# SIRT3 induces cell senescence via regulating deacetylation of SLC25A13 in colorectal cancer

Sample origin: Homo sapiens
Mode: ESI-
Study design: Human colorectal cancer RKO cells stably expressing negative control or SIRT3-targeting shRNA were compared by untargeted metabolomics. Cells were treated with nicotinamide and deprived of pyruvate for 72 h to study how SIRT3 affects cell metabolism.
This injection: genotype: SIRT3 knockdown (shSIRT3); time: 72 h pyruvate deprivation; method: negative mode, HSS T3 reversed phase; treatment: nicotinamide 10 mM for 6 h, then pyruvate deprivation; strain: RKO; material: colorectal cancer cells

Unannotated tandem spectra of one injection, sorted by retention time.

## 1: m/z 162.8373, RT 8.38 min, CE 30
61.9865|79
65.0125|16
65.9966|15
69.0941|21
72.0071|20
74.9519|27
78.9171|7
82.0391|29
87.9234|16
89.9238|20
93.0328|27
103.9184|29
118.9413|15
119.0484|45
119.9217|8
120.0440|29
120.0545|18
121.0388|28
121.0500|79
122.0337|9
123.9443|7
135.0431|14
136.0386|34
136.0497|41
137.0338|25
145.8603|8
147.0431|82
162.8374|1000

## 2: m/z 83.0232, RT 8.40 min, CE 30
66.9575|38
69.9363|5
83.0232|1000

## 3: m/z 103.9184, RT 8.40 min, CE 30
59.0119|30
72.0072|13
72.9913|103
74.0230|13
75.0069|99
87.9234|36
103.9183|1000

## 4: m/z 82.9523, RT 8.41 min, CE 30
55.9997|8
66.9574|46
67.9998|8
81.0327|9
82.9523|1000

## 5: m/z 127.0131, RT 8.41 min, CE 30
71.0120|54
82.0279|299
83.0484|70
84.0435|218
85.0275|81
85.0388|394
86.0228|87
98.0229|43
127.0130|1000

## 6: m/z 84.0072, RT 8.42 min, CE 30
57.9916|968
68.9543|954
84.0074|1000

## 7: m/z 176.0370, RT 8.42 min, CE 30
70.0281|29
84.0436|361
98.0229|1000
99.0262|38
128.0334|974
129.0371|41
132.0471|46
176.0368|753

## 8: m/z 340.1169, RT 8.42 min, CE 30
61.9866|1000
78.9572|19
96.9677|21
102.9470|12
146.9366|25
190.9276|11

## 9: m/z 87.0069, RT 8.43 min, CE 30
59.0120|36
87.0069|1000

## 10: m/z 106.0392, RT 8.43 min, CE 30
64.0049|31
64.0175|120
65.0127|273
65.9967|150
69.0625|5
69.0656|15
79.0283|16
87.9234|47
89.9237|10
103.9184|15
106.0392|1000

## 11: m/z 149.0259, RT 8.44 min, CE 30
57.0327|44
68.0180|66
68.0220|202
101.0226|226
121.0274|119
123.0179|34
149.0260|1000

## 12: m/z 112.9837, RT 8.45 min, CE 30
58.0279|15
68.9939|1000
69.0329|81
70.0280|15
71.0230|57
72.0073|63
72.9911|12
85.0276|78
86.0228|46
96.0071|57
112.9835|50

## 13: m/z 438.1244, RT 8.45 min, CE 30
61.9866|1000
78.9571|20
96.9677|30
128.0334|21
143.0443|40
160.0060|11
254.0782|12
272.0895|15
306.0750|39

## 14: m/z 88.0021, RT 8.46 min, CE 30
59.0120|490
60.9913|697
71.0122|1000
71.0330|142
88.0021|633

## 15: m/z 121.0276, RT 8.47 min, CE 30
66.0330|10
67.0283|9
79.0282|14
82.0154|10
94.0280|157
95.0232|12
108.0197|12
121.0276|1000

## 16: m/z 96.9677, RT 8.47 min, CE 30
78.9572|1000
96.9678|182

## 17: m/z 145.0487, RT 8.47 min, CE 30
52.9042|45
59.0121|38
71.0616|31
81.0327|71
83.0484|897
84.0516|39
99.0432|37
99.0796|81
101.0589|1000
101.9498|49
102.0333|246
102.0541|65
115.9187|86
118.0277|72
118.0391|290
119.0233|60
126.8296|32
145.0488|673

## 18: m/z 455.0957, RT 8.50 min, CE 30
78.9572|469
96.9677|1000
138.9783|33
198.9997|141
212.0821|21
213.0154|135
241.0720|61
255.0874|92
256.0904|11
455.0954|341

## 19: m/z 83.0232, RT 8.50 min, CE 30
66.9574|32
69.0320|8
83.0232|1000

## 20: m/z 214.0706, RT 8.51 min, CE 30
57.0323|45
59.0116|20
61.9865|132
84.0431|22
96.0436|27
98.0592|54
99.0432|71
108.0433|36
112.0385|45
118.8973|20
120.8947|23
122.8923|679
124.0385|111
124.0744|19
126.0541|263
126.0904|36
127.0573|18
140.0094|24
152.0695|19
168.8714|25
168.8850|151
169.8793|24
170.0440|168
170.0803|96
185.8999|17
186.8959|1000
197.1166|18
214.0698|97

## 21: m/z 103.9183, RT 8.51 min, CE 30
59.0120|54
64.0174|12
72.0072|12
72.9913|131
74.0229|16
75.0070|139
87.9235|37
103.9183|1000

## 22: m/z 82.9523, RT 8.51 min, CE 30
66.9574|33
82.9523|1000

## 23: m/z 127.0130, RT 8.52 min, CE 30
74.9393|39
82.0280|379
83.0483|54
84.0436|210
85.0387|338
86.0227|168
100.0385|95
127.0130|1000

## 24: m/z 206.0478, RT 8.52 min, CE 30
61.9866|136
63.9608|117
72.0073|104
76.9684|97
79.9555|120
84.0435|80
85.9278|73
86.0229|723
87.0260|27
96.0432|54
98.0592|841
100.0385|29
101.9231|144
112.0383|29
114.0177|108
118.9909|58
121.9490|77
125.8714|352
142.0491|724
157.8611|251
160.8404|117
161.0435|54
161.8479|142
162.9297|24
162.9811|190
164.0368|629
191.0240|452
206.0475|1000

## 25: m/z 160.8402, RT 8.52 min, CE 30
57.0326|21
59.0121|157
61.9866|66
65.0126|22
65.9967|11
71.0121|81
73.0277|140
75.0068|12
81.0326|27
83.0120|46
85.0276|180
87.0068|31
89.0225|55
91.0282|25
97.0277|19
99.0431|28
101.0224|12
107.0231|12
113.0225|31
115.9188|9
118.0279|35
120.0187|13
121.0260|9
131.0332|148
134.0340|57
134.0438|10
143.8631|75
160.8403|1000

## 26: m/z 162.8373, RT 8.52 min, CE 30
59.0119|21
61.9866|129
65.0126|13
65.9966|25
72.0071|22
74.9519|12
82.0393|47
83.0230|26
87.9233|23
89.9239|21
91.0282|11
93.0327|30
101.0224|10
103.9181|33
118.9416|33
118.9911|10
119.0485|69
120.0433|33
120.0542|19
121.0389|47
121.0500|144
122.0344|19
136.0384|54
136.0496|60
137.0336|28
146.0340|11
147.0431|77
162.8374|1000

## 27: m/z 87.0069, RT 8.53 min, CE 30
59.0119|36
69.8772|29
69.8807|19
87.0069|1000

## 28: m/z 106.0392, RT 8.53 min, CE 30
64.0049|40
64.0175|111
65.0127|264
65.9968|103
79.0283|9
87.9236|40
89.9238|8
103.9184|6
106.0392|1000

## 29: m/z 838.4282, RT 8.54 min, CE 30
115.0495|36
128.0334|75
130.0854|457
154.0604|132
172.0710|392
174.1022|65
180.1015|79
184.0716|33
197.1284|27
202.0807|27
217.1080|91
218.0921|85
223.1074|226
235.1189|218
241.1201|43
253.1294|29
310.2126|114
354.2018|506
408.1988|146
539.9601|32
608.3355|30
764.3916|271
765.3997|67
776.3934|114
794.4016|1000
795.4029|266
808.4119|80
838.4272|834

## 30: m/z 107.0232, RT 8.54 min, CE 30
61.9672|12
64.0049|159
65.0127|1000
65.9968|593
79.0283|13
79.9997|16
80.0125|14
81.0076|16
90.0075|59
103.9189|38
107.0234|289

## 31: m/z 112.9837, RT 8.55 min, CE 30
68.0126|11
68.9939|1000
69.0327|65
71.0232|32
72.0071|36
85.0277|70
86.0227|40
96.0071|43
112.9838|42

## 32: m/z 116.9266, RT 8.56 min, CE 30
59.0121|49
71.0484|31
72.0072|30
73.0277|763
74.0229|59
74.0308|26
90.0079|27
99.0069|92
99.9240|141
100.9240|19
116.9266|1000

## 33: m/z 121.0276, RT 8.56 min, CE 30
66.0331|9
67.0283|9
79.0284|19
94.0279|179
108.0198|11
121.0276|1000

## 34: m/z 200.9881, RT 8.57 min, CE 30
59.0120|20
79.9552|21
80.9632|24
94.9790|83
112.0384|14
133.0375|387
134.0453|1000
139.0744|20
139.1110|25
146.0454|18
148.9898|59
157.0851|21
167.0001|14
182.9775|159
183.0645|14
183.0999|12
200.9881|522

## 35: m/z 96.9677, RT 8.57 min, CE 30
78.9572|1000
96.9678|191

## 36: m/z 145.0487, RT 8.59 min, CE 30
57.0327|35
83.0484|714
99.0797|68
100.9515|56
101.0590|1000
101.9499|133
102.0333|250
102.0543|73
102.0618|52
106.0154|36
111.0428|32
118.0392|378
119.0229|44
122.9217|32
127.0376|39
128.0330|39
145.0489|688

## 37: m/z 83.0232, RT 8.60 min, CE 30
66.9576|21
69.0317|13
83.0232|1000

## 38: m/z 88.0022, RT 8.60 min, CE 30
59.0119|563
60.9914|251
71.0120|1000
71.0154|150
88.0022|798

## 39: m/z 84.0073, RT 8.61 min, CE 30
57.9916|1000
68.9543|756
84.0073|732

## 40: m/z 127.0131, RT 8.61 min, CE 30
54.9718|35
55.0172|38
58.0279|61
74.0220|39
82.0279|259
82.9940|55
83.0482|51
84.0437|144
85.0021|44
85.0387|357
86.0228|153
100.0385|58
101.0044|48
127.0130|1000

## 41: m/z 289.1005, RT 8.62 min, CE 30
59.0119|16
69.9365|19
72.0072|15
78.9571|67
79.9555|97
80.9633|1000
96.9675|53
103.9183|14
106.9787|47
115.9188|14
116.0484|45
121.9900|161
124.0054|21
128.0332|17
131.0156|20
157.0756|21
158.0802|43
164.0335|40
165.0414|23
177.9113|19
182.0440|24
208.0594|49
210.0755|62
220.0271|17
229.0965|21
243.0608|25
247.0141|202
257.0930|14

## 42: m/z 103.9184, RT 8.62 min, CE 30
59.0120|36
62.9555|5
72.0074|6
72.9913|89
74.0228|9
75.0070|88
87.9233|14
91.0002|6
103.9183|1000

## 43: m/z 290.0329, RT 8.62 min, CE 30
78.9568|11
79.9554|96
80.9633|817
96.9675|10
103.9183|12
106.9790|66
115.9189|42
121.9897|143
124.0054|27
136.0384|34
144.9221|10
158.0805|56
164.0340|27
165.0414|31
166.0484|24
177.9120|11
182.0443|14
208.0597|26
210.0757|38
220.0276|26
230.1004|9
247.0140|155
262.0382|10
290.0328|1000

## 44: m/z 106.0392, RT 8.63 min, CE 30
64.0049|34
64.0175|131
65.0127|275
65.9967|104
79.0284|8
87.9233|39
89.9237|7
103.9184|21
106.0392|1000

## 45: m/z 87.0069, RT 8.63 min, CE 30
59.0121|34
68.1405|15
71.5583|13
87.0069|1000

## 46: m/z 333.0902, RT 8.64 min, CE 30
78.9569|97
92.0625|77
114.0538|134
126.8792|83
129.8680|84
130.0855|1000
201.0688|318
315.1355|104
318.8797|140

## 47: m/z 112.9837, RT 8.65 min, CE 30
57.0326|13
68.9939|1000
69.0327|79
71.0120|14
71.0231|36
72.0071|37
85.0277|88
86.0228|36
96.0072|31
112.9837|51

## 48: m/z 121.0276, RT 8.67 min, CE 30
65.9967|9
66.0330|10
67.0283|9
79.0283|17
82.0154|12
94.0280|160
95.0230|9
108.0198|17
121.0276|1000

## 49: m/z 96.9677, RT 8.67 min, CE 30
78.9572|1000
96.9678|182

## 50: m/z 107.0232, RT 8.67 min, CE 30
58.0658|11
64.0049|133
65.0127|1000
65.9967|498
79.0285|12
80.9489|10
90.0078|75
103.9179|24
107.0234|261

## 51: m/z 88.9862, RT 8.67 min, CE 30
59.0121|691
71.0120|1000
87.0068|534
